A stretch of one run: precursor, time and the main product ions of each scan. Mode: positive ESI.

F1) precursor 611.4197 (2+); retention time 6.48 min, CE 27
| m/z | rel. int. |
|---|---|
| 199.168 | 999 |
| 227.199 | 974 |
| 611.425 | 141 |
| 133.085 | 85 |
| 173.504 | 55 |
| 279.230 | 54 |
| 173.496 | 53 |
| 148.839 | 50 |
| 200.171 | 49 |
| 228.203 | 49 |
| 148.847 | 48 |
| 148.827 | 45 |

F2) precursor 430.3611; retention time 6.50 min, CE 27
| m/z | rel. int. |
|---|---|
| 158.963 | 999 |
| 370.329 | 730 |
| 90.976 | 529 |
| 226.949 | 428 |
| 166.085 | 378 |
| 339.343 | 351 |
| 120.080 | 326 |
| 216.121 | 111 |
| 406.409 | 100 |
| 311.292 | 94 |
| 186.969 | 92 |
| 257.821 | 84 |
| 149.131 | 81 |
| 169.112 | 76 |
| 192.769 | 69 |

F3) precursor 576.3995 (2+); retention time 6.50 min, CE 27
| m/z | rel. int. |
|---|---|
| 311.292 | 999 |
| 133.085 | 186 |
| 89.059 | 112 |
| 173.502 | 97 |
| 227.199 | 68 |
| 312.295 | 68 |
| 177.111 | 61 |
| 199.168 | 59 |
| 255.231 | 45 |
| 99.043 | 45 |
| 311.313 | 40 |

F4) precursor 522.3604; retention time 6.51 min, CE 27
| m/z | rel. int. |
|---|---|
| 462.339 | 999 |
| 184.072 | 449 |
| 522.360 | 228 |
| 461.336 | 63 |

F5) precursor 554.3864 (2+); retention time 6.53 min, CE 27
| m/z | rel. int. |
|---|---|
| 311.292 | 999 |
| 133.085 | 143 |
| 89.059 | 120 |
| 173.499 | 101 |
| 312.296 | 93 |
| 177.111 | 53 |
| 99.044 | 47 |

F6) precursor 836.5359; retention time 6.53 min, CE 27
| m/z | rel. int. |
|---|---|
| 653.471 | 999 |
| 777.463 | 191 |
| 86.096 | 62 |
| 836.535 | 52 |
| 184.072 | 41 |

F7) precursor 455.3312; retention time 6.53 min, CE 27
| m/z | rel. int. |
|---|---|
| 455.331 | 999 |
| 161.131 | 30 |
| 95.085 | 29 |
| 121.100 | 26 |
| 109.100 | 26 |
| 147.116 | 19 |
| 81.069 | 19 |
| 107.085 | 18 |
| 133.100 | 18 |
| 215.178 | 17 |
| 123.116 | 16 |
| 119.085 | 16 |
| 149.132 | 16 |
| 135.115 | 15 |
| 93.069 | 15 |
| 175.146 | 14 |
| 159.115 | 14 |
| 95.049 | 13 |
| 75.007 | 13 |
| 89.059 | 12 |
| 328.831 | 12 |
| 111.080 | 11 |
| 429.134 | 10 |
| 215.127 | 9 |

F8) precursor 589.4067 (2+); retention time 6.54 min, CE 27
| m/z | rel. int. |
|---|---|
| 227.199 | 999 |
| 199.168 | 968 |
| 133.085 | 87 |
| 89.059 | 62 |
| 173.500 | 59 |
| 228.202 | 52 |
| 521.357 | 49 |
| 171.137 | 43 |

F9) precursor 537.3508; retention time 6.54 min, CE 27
| m/z | rel. int. |
|---|---|
| 463.351 | 999 |
| 477.331 | 57 |

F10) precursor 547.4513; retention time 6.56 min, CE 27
| m/z | rel. int. |
|---|---|
| 121.100 | 999 |
| 95.085 | 962 |
| 119.084 | 864 |
| 216.922 | 822 |
| 135.116 | 697 |
| 510.094 | 664 |
| 504.789 | 628 |
| 133.100 | 626 |
| 250.063 | 620 |
| 109.100 | 583 |
| 237.260 | 578 |
| 278.091 | 569 |
| 121.075 | 552 |
| 257.027 | 550 |
| 162.176 | 539 |
| 100.995 | 534 |
| 92.902 | 490 |

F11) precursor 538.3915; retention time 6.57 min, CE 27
| m/z | rel. int. |
|---|---|
| 464.355 | 999 |
| 538.391 | 295 |
| 463.352 | 108 |
| 283.261 | 81 |
| 184.072 | 43 |

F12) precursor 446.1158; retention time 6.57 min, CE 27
| m/z | rel. int. |
|---|---|
| 360.026 | 999 |
| 359.026 | 373 |
| 91.057 | 292 |
| 167.055 | 186 |
| 149.044 | 164 |
| 342.016 | 139 |
| 225.041 | 86 |
| 226.041 | 59 |
| 133.085 | 59 |
| 343.995 | 57 |
| 341.015 | 53 |
| 89.059 | 50 |
| 168.053 | 50 |
| 188.185 | 41 |

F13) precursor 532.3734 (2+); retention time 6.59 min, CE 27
| m/z | rel. int. |
|---|---|
| 311.292 | 999 |
| 133.085 | 147 |
| 89.059 | 120 |
| 312.296 | 64 |
| 95.085 | 63 |
| 109.101 | 60 |
| 135.116 | 57 |
| 133.100 | 51 |
| 121.100 | 50 |
| 177.111 | 48 |
| 149.132 | 46 |
| 719.403 | 43 |
| 81.069 | 43 |
| 107.085 | 42 |

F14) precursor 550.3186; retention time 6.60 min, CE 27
| m/z | rel. int. |
|---|---|
| 550.318 | 999 |
| 402.230 | 23 |
| 220.933 | 14 |
| 184.072 | 13 |
| 288.920 | 13 |
| 401.227 | 12 |
| 406.830 | 9 |
| 278.892 | 9 |
| 170.007 | 9 |
| 319.707 | 8 |
| 316.156 | 8 |
| 260.150 | 7 |
| 468.331 | 7 |
| 544.929 | 7 |
| 95.019 | 7 |
| 158.844 | 7 |
| 155.149 | 7 |
| 262.865 | 7 |
| 141.095 | 7 |

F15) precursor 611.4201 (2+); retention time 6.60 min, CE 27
| m/z | rel. int. |
|---|---|
| 255.230 | 999 |
| 171.137 | 838 |
| 199.168 | 798 |
| 227.199 | 674 |
| 173.499 | 200 |
| 611.424 | 148 |
| 133.085 | 137 |
| 148.848 | 118 |
| 89.059 | 116 |
| 148.837 | 107 |
| 148.858 | 84 |
| 280.233 | 80 |
| 256.234 | 71 |
| 200.172 | 67 |
| 146.150 | 60 |
| 711.757 | 57 |
| 567.840 | 57 |
| 148.966 | 55 |
| 107.372 | 54 |
| 152.552 | 53 |
| 190.524 | 53 |
| 100.726 | 52 |
| 103.543 | 51 |
| 147.680 | 50 |
| 111.043 | 49 |

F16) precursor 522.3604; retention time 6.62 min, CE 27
| m/z | rel. int. |
|---|---|
| 184.072 | 999 |
| 462.339 | 899 |
| 522.360 | 242 |
| 104.106 | 67 |
| 461.336 | 59 |

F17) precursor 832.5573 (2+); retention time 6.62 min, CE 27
| m/z | rel. int. |
|---|---|
| 184.072 | 999 |
| 227.199 | 802 |
| 185.076 | 107 |
| 173.499 | 97 |
| 89.059 | 81 |
| 133.085 | 78 |
| 228.202 | 50 |
| 186.076 | 48 |
| 832.559 | 48 |

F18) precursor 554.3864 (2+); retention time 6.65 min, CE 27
| m/z | rel. int. |
|---|---|
| 311.292 | 999 |
| 184.072 | 239 |
| 133.085 | 167 |
| 89.059 | 122 |
| 185.075 | 78 |
| 173.501 | 70 |
| 177.111 | 64 |
| 312.296 | 53 |
| 87.043 | 44 |
| 186.076 | 42 |

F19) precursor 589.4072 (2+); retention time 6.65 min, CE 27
| m/z | rel. int. |
|---|---|
| 227.199 | 999 |
| 199.168 | 986 |
| 255.230 | 949 |
| 171.137 | 796 |
| 173.502 | 192 |
| 133.085 | 174 |
| 89.059 | 129 |
| 200.171 | 65 |
| 228.203 | 63 |
| 177.111 | 59 |
| 87.043 | 55 |
| 256.233 | 55 |
| 155.069 | 51 |
| 99.044 | 50 |
| 414.318 | 47 |
| 109.101 | 45 |
| 95.085 | 44 |

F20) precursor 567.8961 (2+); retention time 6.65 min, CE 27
| m/z | rel. int. |
|---|---|
| 199.168 | 999 |
| 227.199 | 979 |
| 228.202 | 202 |
| 200.171 | 122 |
| 133.085 | 58 |
| 89.059 | 54 |
| 171.137 | 46 |

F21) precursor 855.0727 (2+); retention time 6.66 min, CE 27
| m/z | rel. int. |
|---|---|
| 227.199 | 999 |
| 133.085 | 110 |
| 89.059 | 102 |
| 173.504 | 101 |
| 228.202 | 77 |
| 173.495 | 68 |
| 255.230 | 52 |
| 184.072 | 43 |

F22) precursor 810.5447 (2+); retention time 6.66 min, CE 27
| m/z | rel. int. |
|---|---|
| 227.199 | 999 |
| 173.498 | 159 |
| 184.072 | 107 |
| 89.059 | 105 |
| 133.085 | 96 |

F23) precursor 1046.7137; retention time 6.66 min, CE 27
| m/z | rel. int. |
|---|---|
| 311.292 | 999 |
| 133.085 | 110 |
| 89.059 | 52 |

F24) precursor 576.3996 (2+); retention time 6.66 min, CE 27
| m/z | rel. int. |
|---|---|
| 311.292 | 999 |
| 89.059 | 189 |
| 173.500 | 179 |
| 133.085 | 168 |
| 148.848 | 156 |
| 227.199 | 129 |
| 148.836 | 92 |
| 177.111 | 87 |
| 199.168 | 68 |
| 558.456 | 61 |
| 894.184 | 61 |
| 148.859 | 58 |
| 409.541 | 57 |
| 155.069 | 56 |
| 476.078 | 54 |
| 304.896 | 54 |
| 241.383 | 53 |
| 506.332 | 51 |
| 1041.454 | 51 |
| 134.830 | 49 |
| 148.878 | 49 |
| 255.229 | 48 |
| 395.528 | 48 |
| 412.092 | 47 |
| 141.480 | 47 |
| 90.660 | 46 |
| 87.408 | 45 |
| 78.626 | 45 |

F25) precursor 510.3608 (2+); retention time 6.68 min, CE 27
| m/z | rel. int. |
|---|---|
| 311.292 | 999 |
| 133.085 | 148 |
| 89.059 | 112 |
| 369.334 | 77 |
| 312.296 | 68 |
| 177.111 | 50 |
| 173.504 | 45 |
| 675.375 | 45 |

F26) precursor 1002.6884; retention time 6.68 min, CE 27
| m/z | rel. int. |
|---|---|
| 311.292 | 999 |
| 89.059 | 75 |
| 133.085 | 63 |

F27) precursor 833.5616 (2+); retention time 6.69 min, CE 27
| m/z | rel. int. |
|---|---|
| 227.199 | 999 |
| 228.202 | 278 |
| 184.072 | 258 |
| 133.085 | 120 |
| 89.059 | 117 |
| 173.498 | 57 |
| 199.167 | 53 |
| 255.230 | 48 |
| 185.075 | 46 |
| 177.111 | 40 |

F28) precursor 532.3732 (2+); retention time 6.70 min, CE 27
| m/z | rel. int. |
|---|---|
| 311.292 | 999 |
| 133.085 | 139 |
| 89.059 | 120 |
| 312.295 | 65 |
| 95.085 | 42 |

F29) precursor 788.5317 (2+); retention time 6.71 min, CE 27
| m/z | rel. int. |
|---|---|
| 227.199 | 999 |
| 184.072 | 334 |
| 133.085 | 133 |
| 89.059 | 75 |
| 173.497 | 73 |
| 228.203 | 57 |

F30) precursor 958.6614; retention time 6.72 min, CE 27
| m/z | rel. int. |
|---|---|
| 311.292 | 999 |
| 89.059 | 75 |
| 133.085 | 65 |

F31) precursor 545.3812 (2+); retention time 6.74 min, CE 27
| m/z | rel. int. |
|---|---|
| 227.199 | 999 |
| 199.168 | 994 |
| 133.100 | 220 |
| 134.104 | 88 |
| 133.085 | 61 |
| 228.203 | 55 |
| 89.059 | 55 |
| 200.171 | 44 |

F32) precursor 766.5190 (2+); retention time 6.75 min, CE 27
| m/z | rel. int. |
|---|---|
| 227.199 | 999 |
| 133.085 | 108 |
| 89.059 | 94 |
| 173.499 | 68 |
| 228.203 | 48 |

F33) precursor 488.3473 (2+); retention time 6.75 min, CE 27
| m/z | rel. int. |
|---|---|
| 311.292 | 999 |
| 133.085 | 153 |
| 89.059 | 114 |
| 312.296 | 57 |
| 631.350 | 52 |
| 177.111 | 50 |
| 155.069 | 43 |
| 99.043 | 42 |
| 216.921 | 40 |

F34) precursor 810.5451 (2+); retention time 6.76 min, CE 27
| m/z | rel. int. |
|---|---|
| 227.199 | 999 |
| 89.059 | 105 |
| 133.085 | 103 |
| 173.498 | 90 |
| 184.072 | 58 |
| 255.230 | 51 |
| 228.202 | 48 |
| 177.111 | 44 |
| 199.168 | 43 |

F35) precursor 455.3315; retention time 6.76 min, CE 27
| m/z | rel. int. |
|---|---|
| 455.331 | 999 |
| 455.406 | 8 |
| 455.257 | 7 |
| 455.271 | 6 |
| 455.392 | 5 |

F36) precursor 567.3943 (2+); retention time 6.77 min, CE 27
| m/z | rel. int. |
|---|---|
| 227.199 | 999 |
| 199.168 | 952 |
| 255.230 | 847 |
| 171.137 | 844 |
| 226.950 | 380 |
| 173.500 | 224 |
| 133.085 | 121 |
| 89.059 | 92 |
| 155.069 | 64 |
| 256.234 | 63 |
| 228.202 | 58 |
| 177.111 | 40 |

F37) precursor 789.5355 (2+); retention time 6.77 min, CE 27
| m/z | rel. int. |
|---|---|
| 227.199 | 999 |
| 228.202 | 287 |
| 133.085 | 119 |
| 89.059 | 112 |
| 184.072 | 79 |
| 173.500 | 70 |

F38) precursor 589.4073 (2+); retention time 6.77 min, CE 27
| m/z | rel. int. |
|---|---|
| 255.230 | 999 |
| 171.137 | 987 |
| 227.199 | 793 |
| 199.168 | 764 |
| 173.496 | 403 |
| 173.505 | 318 |
| 89.059 | 116 |
| 133.085 | 76 |
| 111.044 | 72 |
| 155.069 | 68 |
| 405.453 | 67 |
| 144.277 | 64 |
| 405.539 | 64 |
| 817.697 | 61 |
| 140.363 | 58 |
| 227.993 | 58 |
| 280.664 | 57 |
| 100.060 | 54 |
| 139.626 | 53 |
| 286.532 | 52 |

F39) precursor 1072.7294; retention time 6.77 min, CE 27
| m/z | rel. int. |
|---|---|
| 199.168 | 999 |
| 227.199 | 995 |

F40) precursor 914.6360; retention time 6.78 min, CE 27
| m/z | rel. int. |
|---|---|
| 311.292 | 999 |
| 89.059 | 59 |
| 133.085 | 44 |

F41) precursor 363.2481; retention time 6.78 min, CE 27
| m/z | rel. int. |
|---|---|
| 90.976 | 999 |
| 363.247 | 652 |
| 251.123 | 537 |
| 158.963 | 494 |
| 84.080 | 487 |
| 138.999 | 239 |
| 148.842 | 155 |
| 334.344 | 152 |
| 148.853 | 105 |
| 148.830 | 77 |
| 149.022 | 72 |
| 148.821 | 69 |
| 301.104 | 65 |
| 140.978 | 58 |
| 148.861 | 57 |
| 310.664 | 55 |
| 114.004 | 50 |

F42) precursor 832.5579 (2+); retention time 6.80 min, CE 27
| m/z | rel. int. |
|---|---|
| 184.072 | 999 |
| 227.199 | 778 |
| 133.085 | 121 |
| 89.059 | 102 |
| 173.504 | 90 |
| 832.561 | 86 |
| 255.230 | 74 |
| 185.076 | 68 |
| 199.168 | 62 |

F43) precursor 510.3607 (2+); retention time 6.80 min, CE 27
| m/z | rel. int. |
|---|---|
| 311.292 | 999 |
| 133.085 | 149 |
| 89.059 | 112 |
| 369.334 | 100 |
| 173.501 | 62 |
| 177.111 | 54 |
| 312.296 | 51 |
| 675.374 | 47 |
| 99.043 | 42 |

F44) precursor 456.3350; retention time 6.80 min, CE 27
| m/z | rel. int. |
|---|---|
| 456.335 | 999 |
| 85.028 | 533 |
| 397.328 | 109 |
| 295.297 | 22 |

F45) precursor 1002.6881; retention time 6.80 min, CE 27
| m/z | rel. int. |
|---|---|
| 311.292 | 999 |
| 89.059 | 85 |
| 133.085 | 80 |

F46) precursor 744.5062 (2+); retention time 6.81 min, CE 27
| m/z | rel. int. |
|---|---|
| 227.199 | 999 |
| 133.085 | 116 |
| 89.059 | 91 |
| 228.202 | 57 |

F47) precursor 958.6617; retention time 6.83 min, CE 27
| m/z | rel. int. |
|---|---|
| 311.292 | 999 |
| 133.085 | 74 |
| 89.059 | 56 |

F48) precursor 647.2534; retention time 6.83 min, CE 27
| m/z | rel. int. |
|---|---|
| 147.079 | 999 |
| 437.299 | 673 |
| 164.919 | 670 |
| 232.906 | 515 |
| 377.279 | 316 |
| 153.090 | 271 |
| 459.320 | 270 |
| 142.938 | 150 |
| 184.072 | 117 |
| 519.341 | 82 |
| 302.183 | 81 |
| 335.183 | 79 |
| 111.080 | 63 |
| 171.100 | 57 |
| 133.100 | 54 |
| 520.349 | 50 |
| 174.101 | 47 |
| 83.010 | 47 |
| 383.253 | 47 |

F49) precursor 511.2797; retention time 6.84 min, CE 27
| m/z | rel. int. |
|---|---|
| 142.938 | 999 |
| 311.292 | 114 |
| 312.296 | 87 |
| 89.059 | 74 |
| 133.085 | 71 |

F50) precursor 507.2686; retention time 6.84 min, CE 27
| m/z | rel. int. |
|---|---|
| 507.268 | 999 |
| 359.176 | 20 |
| 103.853 | 19 |
| 326.122 | 18 |
| 92.037 | 17 |
| 318.135 | 17 |

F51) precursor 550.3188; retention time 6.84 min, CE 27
| m/z | rel. int. |
|---|---|
| 550.319 | 999 |
| 184.072 | 46 |
| 288.919 | 22 |
| 308.249 | 21 |
| 105.043 | 20 |
| 110.888 | 20 |
| 261.007 | 20 |
| 179.923 | 19 |
| 409.846 | 19 |
| 318.797 | 19 |
| 268.905 | 19 |

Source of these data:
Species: Helicoverpa armigera
MS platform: Thermo Fusion Tribrid Orbitrap
Sample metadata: method: positive mode; treatment: artificial diet with rCanPI-7 protease inhibitor; time: late response (48 h); material: whole larvae; medium: artificial diet; chromatography: Reversed phase; ACQUITY UPLC HSS T3 (100 x 2.1mm,1.8um)
Title: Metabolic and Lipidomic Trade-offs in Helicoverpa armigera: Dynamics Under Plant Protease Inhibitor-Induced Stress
